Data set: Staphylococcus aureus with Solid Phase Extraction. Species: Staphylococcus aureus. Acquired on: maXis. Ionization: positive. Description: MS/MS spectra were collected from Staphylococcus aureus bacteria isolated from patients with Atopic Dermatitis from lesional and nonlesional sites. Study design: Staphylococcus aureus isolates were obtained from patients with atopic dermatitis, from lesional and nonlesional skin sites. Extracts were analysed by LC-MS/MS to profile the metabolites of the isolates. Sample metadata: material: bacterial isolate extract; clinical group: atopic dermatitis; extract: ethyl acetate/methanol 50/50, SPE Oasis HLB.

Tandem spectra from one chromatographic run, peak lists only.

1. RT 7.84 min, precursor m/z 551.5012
Peak m/z	Relative
551.508	100
536.979	17
513.271	12
483.095	13
250.918	20
236.963	24
220.161	20
203.128	14
115.963	21
109.105	23
87.043	19

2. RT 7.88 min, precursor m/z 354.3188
Peak m/z	Relative
354.319	67
352.356	15
349.300	15
332.331	14
332.298	18
331.301	100
331.224	10
314.279	9
313.295	14
273.011	11
230.131	10
133.090	12
119.073	21

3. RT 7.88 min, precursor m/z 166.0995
Peak m/z	Relative
166.173	4
166.094	100

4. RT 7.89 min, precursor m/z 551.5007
Peak m/z	Relative
551.495	100
513.380	24
502.927	15
488.397	20
353.271	26
317.240	13
298.342	18
296.845	20
295.154	18
281.308	15
225.224	26
207.201	15
95.085	9

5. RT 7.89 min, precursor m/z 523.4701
Peak m/z	Relative
523.475	100
505.367	13
490.481	10
488.403	11
481.258	13
476.300	9
467.304	13
423.675	6
398.866	4
388.841	17
386.899	7
381.297	9
331.004	14
216.882	6
162.907	10
81.064	16

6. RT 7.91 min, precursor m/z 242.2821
Peak m/z	Relative
242.286	100
200.420	5

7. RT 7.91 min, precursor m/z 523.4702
Peak m/z	Relative
523.475	100
521.581	6
427.764	5
395.133	3
292.345	3
265.130	8
261.086	8
189.057	4
151.149	12
137.134	5
97.104	13
95.087	8

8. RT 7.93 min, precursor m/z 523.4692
Peak m/z	Relative
521.360	32
463.286	49
453.992	22
395.209	100
282.241	50
165.113	38
110.108	68
97.109	48

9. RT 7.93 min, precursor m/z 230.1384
Peak m/z	Relative
190.110	100
184.090	66
148.089	92

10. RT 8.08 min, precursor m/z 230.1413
Peak m/z	Relative
190.898	100
182.989	71
177.955	89
172.100	76

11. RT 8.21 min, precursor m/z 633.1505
Peak m/z	Relative
633.144	100
481.287	10
467.114	11
449.123	14
385.051	10
372.072	10
358.073	15
357.076	15
355.036	12
352.978	11
346.782	18
297.081	14
277.142	12
275.142	19
237.112	11
226.954	11
203.121	17
87.026	14

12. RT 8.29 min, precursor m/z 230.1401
Peak m/z	Relative
230.139	100
230.097	16
229.091	12
228.738	8

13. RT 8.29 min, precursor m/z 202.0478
Peak m/z	Relative
202.047	100
161.111	20

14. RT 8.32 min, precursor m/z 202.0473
Peak m/z	Relative
202.047	100
197.990	7
184.133	12

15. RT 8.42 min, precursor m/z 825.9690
Peak m/z	Relative
825.965	100
823.531	15
768.476	14
739.393	15
654.916	18
394.286	15
337.895	16
294.880	14
287.185	17
246.902	23
245.893	23
228.910	23
224.110	19
212.098	26
198.975	15
171.115	15
164.938	14
117.089	18

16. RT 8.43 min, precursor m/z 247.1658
Peak m/z	Relative
211.094	11
206.139	12
148.087	14
125.096	10
124.084	100

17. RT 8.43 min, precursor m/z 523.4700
Peak m/z	Relative
523.467	100
521.549	5
507.446	9
385.143	7
361.257	8
268.211	9
225.076	5
223.128	6
198.847	4
97.102	16

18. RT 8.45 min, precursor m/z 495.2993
Peak m/z	Relative
495.298	100
489.802	4
398.770	4
380.052	10
377.144	7
351.181	7
333.164	4
327.222	4
325.125	4
284.813	11
270.297	7
229.124	6
194.073	10

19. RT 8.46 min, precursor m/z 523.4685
Peak m/z	Relative
523.473	100
415.233	5
299.164	14
298.359	11
267.271	10
209.032	12
189.113	7
151.143	9
111.117	13
95.083	11

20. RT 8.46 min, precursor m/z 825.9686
Peak m/z	Relative
823.543	69
747.001	42
713.957	42
693.973	55
657.382	43
583.948	42
579.943	47
529.918	64
485.706	45
480.250	51
473.892	53
451.215	45
437.766	61
375.919	80
339.944	100
273.929	55
263.902	60
233.174	58

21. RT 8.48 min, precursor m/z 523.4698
Peak m/z	Relative
523.470	100
520.440	10
498.238	10
483.316	11
467.342	8
450.260	4
405.044	4
382.307	21
352.797	26
270.278	9
219.034	16
177.094	11

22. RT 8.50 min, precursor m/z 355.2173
Peak m/z	Relative
353.295	13
353.203	10
332.204	10
332.056	13
316.187	54
315.218	9
315.189	24
314.192	100
314.140	8
289.172	20
262.116	9
238.088	9
223.048	15
216.921	18
123.078	9

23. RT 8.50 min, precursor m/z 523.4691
Peak m/z	Relative
523.472	100
521.290	3
508.434	12
505.452	7
482.271	12
386.199	10
309.166	9
200.862	11
95.074	11

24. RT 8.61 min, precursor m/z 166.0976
Peak m/z	Relative
166.097	100
124.088	32

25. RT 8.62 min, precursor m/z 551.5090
Peak m/z	Relative
549.424	48
549.313	53
532.984	37
482.969	58
413.198	68
350.808	34
317.007	79
299.304	73
284.818	85
247.242	63
237.109	68
110.109	100

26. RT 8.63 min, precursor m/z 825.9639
Peak m/z	Relative
825.972	100
822.886	12
693.935	27
552.514	16
527.136	18
378.898	17
363.946	12
335.913	19
299.870	13
280.995	12
276.896	12
263.905	15
253.963	14
247.932	19
245.890	13
241.076	18
229.900	15
185.899	16

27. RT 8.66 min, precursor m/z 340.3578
Peak m/z	Relative
340.362	100
338.340	24
338.144	5
322.309	8
321.315	6
321.282	6
303.313	6
299.153	5
256.259	2
209.018	5
197.046	5
171.154	6
137.059	4

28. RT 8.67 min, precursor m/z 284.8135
Peak m/z	Relative
283.306	30
283.157	89
283.082	82
279.909	100
245.134	90
176.851	84

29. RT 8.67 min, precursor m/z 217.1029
Peak m/z	Relative
217.105	100
194.017	12
174.978	6

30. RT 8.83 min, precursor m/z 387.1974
Peak m/z	Relative
387.201	100
385.238	22
352.787	7
327.346	5
283.273	3
282.820	10
